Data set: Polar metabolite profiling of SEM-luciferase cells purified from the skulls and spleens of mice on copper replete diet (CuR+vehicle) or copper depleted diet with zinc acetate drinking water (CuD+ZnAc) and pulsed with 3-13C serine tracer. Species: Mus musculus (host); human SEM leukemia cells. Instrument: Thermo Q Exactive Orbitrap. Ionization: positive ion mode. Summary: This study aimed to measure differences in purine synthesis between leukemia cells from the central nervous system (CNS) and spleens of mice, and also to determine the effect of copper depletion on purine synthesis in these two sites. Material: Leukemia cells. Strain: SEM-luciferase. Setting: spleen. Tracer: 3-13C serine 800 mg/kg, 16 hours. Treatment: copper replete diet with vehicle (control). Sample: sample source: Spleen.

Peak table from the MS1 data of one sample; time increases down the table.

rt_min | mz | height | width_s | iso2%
10.85 | 470.085 | 8.3e4 | 16 | -
10.85 | 301.042 | 7.7e4 | 12 | -
10.87 | 360.097 | 5.7e5 | 15 | -
10.87 | 386.074 | 1.8e5 | 21 | -
10.87 | 381.024 | 1.4e5 | 13 | -
10.87 | 416.326 | 8.4e4 | 43 | -
10.87 | 114.127 | 6.5e4 | 8 | -
10.87 | 152.034 | 6.1e4 | 10 | -
10.89 | 119.085 | 1.8e5 | 14 | -
10.89 | 368.079 | 9.7e4 | 85 | -
10.89 | 212.126 | 8.6e4 | 34 | -
10.89 | 399.123 | 7.7e4 | 23 | -
10.91 | 163.111 | 6.7e4 | 15 | -
10.91 | 519.227 | 6.2e4 | 18 | -
10.91 | 343.131 | 5.4e4 | 9 | -
10.93 | 796.510 | 7.0e4 | 13 | -
10.93 | 149.117 | 6.4e4 | 15 | -
10.95 | 277.093 | 3.2e5 | 14 | -
10.95 | 118.081 | 9.5e4 | 55 | -
10.95 | 147.091 | 6.8e4 | 10 | -
10.95 | 124.075 | 6.4e4 | 19 | -
10.97 | 382.111 | 1.6e5 | 135 | -
10.97 | 288.218 | 8.6e4 | 65 | -
10.97 | 183.039 | 8.5e4 | 83 | -
10.97 | 152.106 | 7.9e4 | 27 | -
10.97 | 284.187 | 7.7e4 | 7 | -
10.97 | 104.110 | 6.6e4 | 7 | -
10.97 | 397.377 | 6.2e4 | 9 | -
10.98 | 327.066 | 1.3e5 | 12 | -
10.98 | 347.042 | 8.7e4 | 23 | -
10.98 | 88.021 | 8.0e4 | 18 | -
10.98 | 143.045 | 7.8e4 | 45 | -
10.98 | 162.091 | 6.8e4 | 26 | -
10.98 | 191.142 | 6.5e4 | 7 | -
10.98 | 240.155 | 6.3e4 | 19 | -
10.98 | 271.219 | 6.1e4 | 21 | -
10.98 | 439.357 | 5.8e4 | 14 | -
11.00 | 305.086 | 1.6e5 | 12 | -
11.00 | 287.243 | 9.1e4 | 266 | -
11.00 | 355.011 | 8.2e4 | 31 | -
11.00 | 128.106 | 7.2e4 | 44 | -
11.00 | 216.045 | 6.6e4 | 13 | -
11.00 | 238.085 | 6.4e4 | 22 | -
11.02 | 242.636 | 1.8e5 | 15 | -
11.02 | 404.082 | 1.1e5 | 13 | -
11.02 | 430.267 | 7.4e4 | 26 | -
11.02 | 129.065 | 7.3e4 | 34 | -
11.02 | 354.211 | 6.1e4 | 16 | -
11.02 | 199.216 | 5.7e4 | 7 | -
11.02 | 227.099 | 5.4e4 | 11 | -
11.04 | 243.959 | 1.1e5 | 27 | -
11.04 | 210.074 | 8.2e4 | 105 | -
11.04 | 350.140 | 8.2e4 | 18 | -
11.04 | 201.232 | 7.1e4 | 28 | -
11.04 | 377.307 | 6.7e4 | 13 | -
11.04 | 101.107 | 6.5e4 | 19 | -
11.04 | 121.039 | 6.1e4 | 15 | -
11.04 | 236.160 | 6.0e4 | 8 | -
11.04 | 459.390 | 5.9e4 | 26 | -
11.04 | 153.065 | 5.7e4 | 11 | -
11.04 | 200.091 | 5.7e4 | 16 | -
11.06 | 404.003 | 5.0e5 | 16 | -
11.06 | 128.953 | 9.6e4 | 26 | -
11.06 | 415.251 | 8.4e4 | 38 | -
11.10 | 425.985 | 9.4e4 | 14 | -
11.10 | 163.147 | 6.2e4 | 32 | -
11.12 | 409.037 | 7.7e4 | 12 | -
11.12 | 372.923 | 7.2e4 | 18 | -
11.12 | 227.172 | 7.1e4 | 20 | -
11.16 | 313.002 | 9.4e4 | 12 | -
11.16 | 192.050 | 9.0e4 | 16 | -
11.16 | 266.165 | 7.6e4 | 12 | -
11.16 | 161.164 | 7.6e4 | 76 | -
11.16 | 238.139 | 7.0e4 | 25 | -
11.16 | 173.136 | 6.0e4 | 6 | -
11.16 | 439.356 | 6.0e4 | 11 | -
11.16 | 371.271 | 5.7e4 | 11 | -
11.18 | 162.112 | 8.9e4 | 32 | -
11.18 | 245.228 | 8.0e4 | 33 | -
11.18 | 204.085 | 6.9e4 | 44 | -
11.18 | 445.310 | 6.6e4 | 27 | -
11.18 | 226.068 | 6.4e4 | 27 | -
11.18 | 301.273 | 6.3e4 | 7 | -
11.18 | 658.476 | 6.1e4 | 20 | -
11.18 | 272.178 | 6.0e4 | 16 | -
11.18 | 137.107 | 5.6e4 | 21 | -
11.18 | 221.000 | 5.4e4 | 7 | -
11.20 | 216.156 | 7.3e4 | 35 | -
11.20 | 225.193 | 7.3e4 | 11 | -
11.22 | 706.193 | 1.9e5 | 21 | -
11.22 | 238.103 | 7.1e4 | 29 | -
11.26 | 238.033 | 1.8e5 | 12 | -
11.26 | 393.271 | 8.1e4 | 82 | -
11.26 | 149.059 | 7.5e4 | 11 | -
11.26 | 228.155 | 6.7e4 | 51 | -
11.26 | 650.434 | 6.6e4 | 13 | -
11.26 | 421.313 | 6.5e4 | 21 | -
11.26 | 224.074 | 6.0e4 | 13 | -
11.26 | 476.277 | 5.9e4 | 35 | -
11.26 | 316.209 | 5.2e4 | 11 | -
11.28 | 174.997 | 3.0e5 | 16 | -
11.28 | 211.017 | 2.2e5 | 15 | -
11.28 | 193.008 | 1.4e5 | 14 | -
11.28 | 285.197 | 7.2e4 | 28 | -
11.28 | 120.090 | 6.4e4 | 61 | -
11.28 | 161.095 | 6.3e4 | 7 | -
11.28 | 241.150 | 5.9e4 | 6 | -
11.28 | 419.091 | 5.9e4 | 11 | -
11.30 | 746.066 | 2.8e5 | 11 | -
11.30 | 617.914 | 1.8e5 | 33 | -
11.30 | 119.085 | 1.8e5 | 9 | -
11.30 | 477.056 | 1.1e5 | 70 | -
11.30 | 617.664 | 7.9e4 | 6 | -
11.30 | 258.162 | 7.7e4 | 103 | -
11.30 | 260.178 | 7.6e4 | 62 | -
11.30 | 143.045 | 7.4e4 | 21 | -
11.30 | 114.127 | 6.5e4 | 13 | -
11.30 | 209.043 | 6.1e4 | 8 | -
11.32 | 618.040 | 2.5e5 | 18 | -
11.32 | 255.003 | 2.2e5 | 16 | -
11.32 | 486.999 | 1.3e5 | 8 | -
11.32 | 374.939 | 9.7e4 | 23 | -
11.32 | 238.085 | 7.3e4 | 27 | -
11.32 | 88.021 | 6.7e4 | 13 | -
11.32 | 85.076 | 6.7e4 | 41 | -
11.32 | 146.153 | 6.0e4 | 13 | -
11.32 | 171.076 | 5.9e4 | 16 | -
11.32 | 140.120 | 5.6e4 | 23 | -
11.33 | 188.211 | 9.2e4 | 218 | -
11.33 | 512.383 | 8.8e4 | 110 | -
11.33 | 175.071 | 7.6e4 | 36 | -
11.33 | 212.126 | 6.4e4 | 25 | -
11.33 | 240.082 | 6.3e4 | 16 | -
11.33 | 283.069 | 6.2e4 | 8 | -
11.33 | 152.034 | 5.6e4 | 15 | -
11.35 | 164.066 | 5.6e5 | 19 | -
11.35 | 123.040 | 4.1e5 | 16 | -
11.35 | 117.113 | 3.2e5 | 19 | -
11.35 | 195.024 | 2.6e5 | 12 | -
11.35 | 156.990 | 2.2e5 | 12 | -
11.35 | 228.971 | 1.1e5 | 14 | -
11.35 | 213.034 | 9.2e4 | 9 | -
11.35 | 158.985 | 8.4e4 | 11 | -
11.35 | 166.064 | 7.6e4 | 12 | -
11.35 | 152.106 | 6.5e4 | 20 | -
11.35 | 796.510 | 5.7e4 | 26 | -
11.37 | 175.143 | 1.8e5 | 19 | -
11.37 | 618.291 | 1.6e5 | 25 | -
11.37 | 134.966 | 1.6e5 | 18 | -
11.37 | 358.081 | 1.0e5 | 25 | -
11.37 | 461.181 | 8.1e4 | 30 | -
11.37 | 254.205 | 7.1e4 | 25 | -
11.37 | 182.077 | 6.0e4 | 12 | -
11.37 | 101.107 | 5.2e4 | 18 | -
11.39 | 617.790 | 1.3e5 | 39 | -
11.39 | 269.994 | 1.2e5 | 9 | -
11.39 | 236.047 | 8.2e4 | 7 | -
11.41 | 207.107 | 3.1e5 | 15 | -
11.41 | 240.191 | 6.8e4 | 47 | -
11.41 | 464.345 | 6.3e4 | 13 | -
11.45 | 208.131 | 6.1e4 | 35 | -
11.45 | 277.094 | 5.8e4 | 7 | -
11.47 | 119.085 | 1.6e5 | 8 | -
11.47 | 590.056 | 1.0e5 | 13 | -
11.47 | 156.174 | 8.4e4 | 75 | -
11.47 | 120.044 | 8.3e4 | 84 | -
11.47 | 163.075 | 6.8e4 | 22 | -
11.47 | 411.091 | 6.2e4 | 12 | -
11.47 | 377.307 | 5.6e4 | 8 | -
11.49 | 410.051 | 3.1e5 | 20 | -
11.49 | 619.133 | 3.1e5 | 13 | -
11.49 | 427.063 | 1.6e5 | 14 | -
11.49 | 706.336 | 1.3e5 | 46 | -
11.49 | 156.948 | 8.9e4 | 20 | -
11.49 | 191.142 | 6.2e4 | 15 | -
11.51 | 613.126 | 2.8e5 | 13 | -
11.51 | 433.014 | 1.5e5 | 14 | -
11.51 | 118.082 | 9.0e4 | 48 | -
11.51 | 409.055 | 8.8e4 | 16 | -
11.51 | 705.907 | 8.7e4 | 18 | -
11.51 | 184.096 | 6.6e4 | 13 | -
11.51 | 224.088 | 6.4e4 | 88 | -
11.51 | 164.143 | 5.9e4 | 16 | -
11.53 | 173.132 | 6.9e4 | 21 | -
11.55 | 248.071 | 9.1e4 | 11 | -
11.55 | 257.216 | 5.8e4 | 11 | -
11.57 | 618.165 | 1.8e5 | 43 | -
11.57 | 183.964 | 1.2e5 | 85 | -
11.57 | 828.059 | 1.0e5 | 9 | -
11.57 | 126.066 | 6.2e4 | 12 | -
11.57 | 241.150 | 5.5e4 | 18 | -
11.59 | 340.196 | 6.9e4 | 36 | -
11.59 | 173.136 | 5.6e4 | 8 | -
11.61 | 262.880 | 3.1e5 | 18 | -
11.61 | 706.049 | 1.7e5 | 7 | -
11.61 | 263.080 | 1.3e5 | 13 | -
11.61 | 245.071 | 6.7e4 | 8 | -
11.61 | 209.043 | 6.3e4 | 15 | -
11.61 | 162.091 | 6.1e4 | 7 | -
11.61 | 168.101 | 5.7e4 | 7 | -
